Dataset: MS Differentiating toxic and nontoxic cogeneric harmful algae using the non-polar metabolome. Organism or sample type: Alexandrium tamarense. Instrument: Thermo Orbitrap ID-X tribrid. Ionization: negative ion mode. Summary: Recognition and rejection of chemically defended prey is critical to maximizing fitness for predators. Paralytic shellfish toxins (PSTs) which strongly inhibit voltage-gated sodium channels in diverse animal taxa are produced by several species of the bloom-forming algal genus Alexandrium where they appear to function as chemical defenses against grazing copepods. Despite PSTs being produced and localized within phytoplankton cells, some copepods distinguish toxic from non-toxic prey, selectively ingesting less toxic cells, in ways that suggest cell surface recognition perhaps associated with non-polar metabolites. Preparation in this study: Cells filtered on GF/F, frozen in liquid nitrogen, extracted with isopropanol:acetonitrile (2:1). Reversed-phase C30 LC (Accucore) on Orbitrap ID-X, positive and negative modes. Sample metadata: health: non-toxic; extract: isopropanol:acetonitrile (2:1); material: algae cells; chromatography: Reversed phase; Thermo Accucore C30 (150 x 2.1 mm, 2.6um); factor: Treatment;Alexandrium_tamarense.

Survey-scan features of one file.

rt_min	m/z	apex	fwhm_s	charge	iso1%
2.17	788.496	3.0e5	5	1	53
2.17	866.510	2.5e5	11	1	48
2.17	720.352	2.4e5	4	-	-
2.17	1062.545	1.7e5	3	2	140
2.17	201.802	1.5e5	2	-	-
2.17	395.262	1.1e5	6	-	-
2.17	321.814	9.1e4	3	-	-
2.17	547.022	8.0e4	6	-	-
2.18	877.462	3.2e5	7	-	-
2.18	839.454	1.9e5	4	-	-
2.18	765.410	1.5e5	5	1	42
2.18	455.014	1.2e5	24	-	-
2.18	505.354	1.1e5	3	-	-
2.18	945.484	1.1e5	6	-	-
2.18	527.300	1.1e5	6	-	-
2.18	160.842	1.0e5	2	-	-
2.18	655.370	9.8e4	3	-	-
2.18	447.027	8.9e4	43	-	-
2.18	453.359	8.0e4	11	-	-
2.19	737.415	3.8e5	7	-	-
2.19	966.541	3.3e5	10	1	60
2.19	299.099	2.6e5	24	-	-
2.19	271.228	1.9e5	4	-	-
2.19	1298.529	1.7e5	2	-	-
2.19	795.274	1.5e5	5	-	-
2.19	746.449	1.4e5	3	-	-
2.19	367.264	1.4e5	3	-	-
2.19	1297.525	1.3e5	3	-	-
2.19	413.339	1.2e5	4	-	-
2.19	564.344	1.2e5	3	-	-
2.19	918.990	1.1e5	3	-	-
2.19	981.499	1.0e5	8	-	-
2.19	674.412	8.4e4	2	-	-
2.19	753.411	8.2e4	3	-	-
2.20	655.421	3.2e5	4	1	39
2.20	755.426	1.8e5	4	1	55
2.20	997.494	1.5e5	5	1	55
2.20	1075.510	1.4e5	7	-	-
2.20	978.653	1.2e5	3	-	-
2.20	851.474	9.9e4	5	-	-
2.20	786.517	8.5e4	3	-	-
2.21	961.517	5.0e5	4	1	63
2.21	369.207	3.9e5	3	1	29
2.21	439.274	2.3e5	4	-	-
2.21	562.323	1.4e5	4	-	-
2.21	459.312	1.4e5	4	-	-
2.21	1726.067	1.1e5	3	1	93
2.21	441.301	8.7e4	3	-	-
2.22	489.278	3.5e5	4	1	30
2.22	881.448	2.7e5	4	1	49
2.22	881.494	2.2e5	3	1	47
2.22	944.480	2.1e5	7	-	-
2.22	301.217	2.0e5	3	-	-
2.22	893.494	2.0e5	12	1	44
2.22	754.415	1.7e5	3	1	61
2.22	994.537	1.6e5	6	-	-
2.22	483.300	1.5e5	3	-	-
2.22	659.395	1.3e5	5	-	-
2.22	878.466	1.2e5	11	-	-
2.22	676.398	1.1e5	4	1	48
2.22	601.029	9.5e4	18	-	-
2.22	520.387	8.7e4	3	-	-
2.22	720.454	8.2e4	3	-	-
2.22	465.018	8.0e4	62	-	-
2.22	626.406	8.0e4	2	-	-
2.23	345.104	1.5e5	20	-	-
2.23	749.415	1.3e5	3	-	-
2.23	383.259	1.2e5	3	-	-
2.23	563.343	1.2e5	3	-	-
2.23	429.265	9.4e4	3	-	-
2.23	616.361	8.8e4	3	-	-
2.23	367.003	8.3e4	18	-	-
2.24	365.236	2.1e5	3	-	-
2.24	747.289	2.1e5	3	1	59
2.24	926.600	2.0e5	5	1	57
2.24	552.332	1.9e5	5	-	-
2.24	855.478	1.9e5	3	1	42
2.24	469.030	1.3e5	23	-	-
2.24	937.521	1.2e5	15	1	48
2.24	658.373	1.1e5	3	-	-
2.24	930.489	1.1e5	3	-	-
2.24	1044.935	1.1e5	4	-	-
2.24	527.327	1.0e5	3	-	-
2.24	911.505	9.9e4	7	-	-
2.24	748.431	8.9e4	4	-	-
2.24	1756.115	8.8e4	3	1	131
2.24	497.328	8.8e4	2	-	-
2.24	406.145	8.7e4	3	-	-
2.24	699.195	4.4e5	3	1	31
2.24	833.425	3.4e5	6	1	63
2.24	912.548	2.7e5	3	1	41
2.24	957.431	2.5e5	4	1	65
2.24	727.226	2.3e5	4	1	60
2.24	718.438	1.8e5	3	-	-
2.24	919.510	1.2e5	8	-	-
2.24	713.210	1.1e5	3	-	-
2.24	657.404	9.8e4	4	-	-
2.24	727.350	9.4e4	3	-	-
2.24	806.483	8.3e4	3	-	-
2.25	829.466	2.5e5	3	-	-
2.25	738.419	1.6e5	7	-	-
2.25	974.585	1.5e5	3	1	50
2.25	434.305	1.5e5	4	-	-
2.25	724.464	1.3e5	3	-	-
2.25	467.375	1.2e5	6	-	-
2.25	606.365	9.4e4	5	-	-
2.26	875.520	3.8e5	7	-	-
2.26	782.470	2.9e5	3	1	42
2.26	797.449	2.1e5	5	-	-
2.26	277.218	1.9e5	4	-	-
2.26	800.532	1.8e5	3	1	62
2.26	940.580	1.1e5	4	-	-
2.26	815.416	1.0e5	4	-	-
2.26	505.011	1.0e5	8	-	-
2.26	707.140	1.0e5	3	-	-
2.26	906.559	9.9e4	15	1	51
2.26	816.415	9.2e4	5	-	-
2.27	911.442	2.0e5	4	1	55
2.27	723.417	2.0e5	4	1	43
2.27	751.443	1.5e5	16	-	-
2.27	478.391	1.5e5	3	-	-
2.27	405.017	1.2e5	34	-	-
2.27	943.506	9.1e4	7	-	-
2.27	713.389	9.0e4	4	-	-
2.28	913.457	2.8e5	7	1	47
2.28	941.437	2.1e5	6	1	72
2.28	895.447	1.6e5	4	1	44
2.28	755.884	1.4e5	5	2	63
2.28	430.318	1.3e5	3	-	-
2.28	759.542	1.2e5	5	1	72
2.28	863.590	1.2e5	3	-	-
2.28	1059.516	9.5e4	8	-	-
2.28	449.331	8.7e4	3	-	-
2.29	667.409	1.5e5	3	2	58
2.29	387.026	9.2e4	17	-	-
2.29	798.452	9.0e4	7	-	-
2.29	401.005	8.7e4	12	-	-
2.29	726.480	8.6e4	2	-	-
2.29	897.462	8.4e4	8	-	-
2.29	560.265	8.4e4	3	-	-
2.30	1020.562	5.1e5	9	-	-
2.30	835.441	4.3e5	5	1	51
2.30	729.491	3.7e5	4	1	35
2.30	271.228	2.9e5	5	-	-
2.30	817.430	2.8e5	7	1	50
2.30	819.446	2.8e5	5	-	-
2.30	158.978	2.6e5	2	-	-
2.30	684.388	2.1e5	3	-	-
2.30	799.464	2.0e5	6	1	54
2.30	943.452	1.8e5	6	1	48
2.30	192.989	1.3e5	10	-	-
2.30	456.161	1.2e5	2	-	-
2.30	901.478	1.1e5	11	1	45
2.30	1265.982	9.9e4	38	-	-
2.30	460.234	9.8e4	3	-	-
2.30	194.989	9.7e4	38	-	-
2.30	637.306	9.7e4	4	-	-
2.30	337.029	9.7e4	10	-	-
2.30	781.453	9.6e4	2	-	-
2.30	1094.931	8.7e4	4	-	-
2.30	1127.705	8.7e4	3	-	-
2.30	717.426	8.5e4	7	-	-
2.31	1017.543	4.1e5	4	1	77
2.31	741.354	3.8e5	3	1	47
2.31	835.488	2.7e5	4	1	41
2.31	959.447	2.5e5	5	1	68
2.31	231.932	2.4e5	4	-	-
2.31	409.263	2.3e5	3	-	-
2.31	379.234	2.3e5	3	-	-
2.31	761.461	1.9e5	3	-	-
2.31	630.383	1.6e5	4	-	-
2.31	471.333	1.5e5	3	-	-
2.31	941.541	1.5e5	3	-	-
2.31	989.548	1.4e5	5	-	-
2.31	907.510	1.3e5	11	-	-
2.31	472.157	1.2e5	3	-	-
2.31	323.013	1.2e5	14	-	-
2.31	824.499	1.1e5	3	-	-
2.31	502.376	9.3e4	2	-	-
2.31	821.443	8.8e4	6	-	-
2.31	619.020	8.2e4	15	-	-
2.31	716.423	8.2e4	4	-	-
2.32	449.312	3.7e5	3	1	19
2.32	446.133	1.8e5	3	-	-
2.32	876.523	1.8e5	8	-	-
2.32	453.290	1.3e5	3	-	-
2.32	643.421	1.3e5	4	-	-
2.32	437.258	1.2e5	3	-	-
2.32	561.273	1.1e5	3	-	-
2.32	1088.957	1.1e5	4	-	-
2.32	328.127	1.1e5	3	-	-
2.32	885.501	1.0e5	7	-	-
2.32	926.531	1.0e5	12	-	-
2.33	707.420	3.9e5	4	1	42
2.33	439.284	2.8e5	3	-	-
2.33	591.357	2.5e5	3	-	-
2.33	425.164	2.4e5	3	-	-
2.33	882.538	2.2e5	3	1	61
2.33	437.268	1.9e5	4	-	-
2.33	757.436	1.8e5	11	1	56
